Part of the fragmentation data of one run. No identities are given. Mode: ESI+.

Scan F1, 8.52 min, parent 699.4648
(184.072;10.6); (308.269;2.9); (309.280;3.7); (600.515;2.6); (601.527;4.3); (699.467;100.0)

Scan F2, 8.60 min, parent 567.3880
(282.281;4.5); (310.312;13.3); (567.388;100.0)

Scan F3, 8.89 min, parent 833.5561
(133.088;1.8); (184.075;4.4); (309.281;9.4); (310.281;6.6); (311.290;1.9); (575.502;3.1); (576.502;1.0); (597.489;0.6); (651.532;0.7); (688.637;1.0);
(721.485;0.7); (780.556;1.8); (833.561;100.0)

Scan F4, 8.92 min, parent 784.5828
(89.061;1.2); (125.001;2.1); (133.086;2.4); (146.983;2.2); (177.114;1.3); (184.074;100.0); (185.077;6.1); (309.280;35.7); (310.285;6.8); (598.492;1.1);
(601.518;1.2); (603.537;1.6); (605.549;1.2); (722.479;1.1); (767.555;1.0); (781.552;1.4); (782.566;1.8); (784.582;11.9)

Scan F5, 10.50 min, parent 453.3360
(187.037;100.0); (188.038;18.9); (453.337;23.0)

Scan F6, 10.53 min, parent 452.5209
(187.038;21.1); (452.520;100.0)

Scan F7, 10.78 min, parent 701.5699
(109.104;3.4); (175.136;3.7); (184.074;5.5); (203.053;8.7); (339.290;5.7); (600.501;4.8); (601.516;8.4); (602.530;4.1); (603.539;8.0); (604.535;6.6);
(698.488;5.9); (699.468;8.8); (701.571;100.0)

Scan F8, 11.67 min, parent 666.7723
(651.432;10.7); (651.766;9.3); (663.449;9.4); (666.772;100.0)

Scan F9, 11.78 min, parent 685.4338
(683.441;2.4); (685.436;100.0)

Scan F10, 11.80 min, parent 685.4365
(683.448;0.8); (685.438;100.0)

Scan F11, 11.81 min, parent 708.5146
(439.204;6.1); (495.268;71.8); (496.267;20.7); (497.272;4.5); (551.329;88.7); (552.332;38.9); (553.337;10.5); (607.391;100.0); (608.399;47.9); (609.396;9.8);
(663.376;5.4); (663.456;87.7); (664.459;42.8); (665.463;14.1); (706.475;3.5)

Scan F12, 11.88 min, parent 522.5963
(520.583;10.0); (522.597;100.0)

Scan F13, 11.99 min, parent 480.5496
(478.536;5.5); (480.551;100.0)

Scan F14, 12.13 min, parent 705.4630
(452.288;8.1); (475.290;13.4); (568.865;7.8); (607.394;8.2); (690.794;8.4); (702.489;58.1); (702.991;10.6); (703.221;23.5); (703.487;32.2); (703.720;25.9);
(705.465;100.0)

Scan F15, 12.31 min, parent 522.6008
(521.586;6.3); (522.597;100.0)

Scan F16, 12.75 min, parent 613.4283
(611.416;21.9); (613.429;100.0)

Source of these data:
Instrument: maXis
Sample: run type: blank; method: C18 RP-UHPLC, positive mode, maXis Impact
Dataset: GFOP - Food - Plate8 normalLQ
Keywords: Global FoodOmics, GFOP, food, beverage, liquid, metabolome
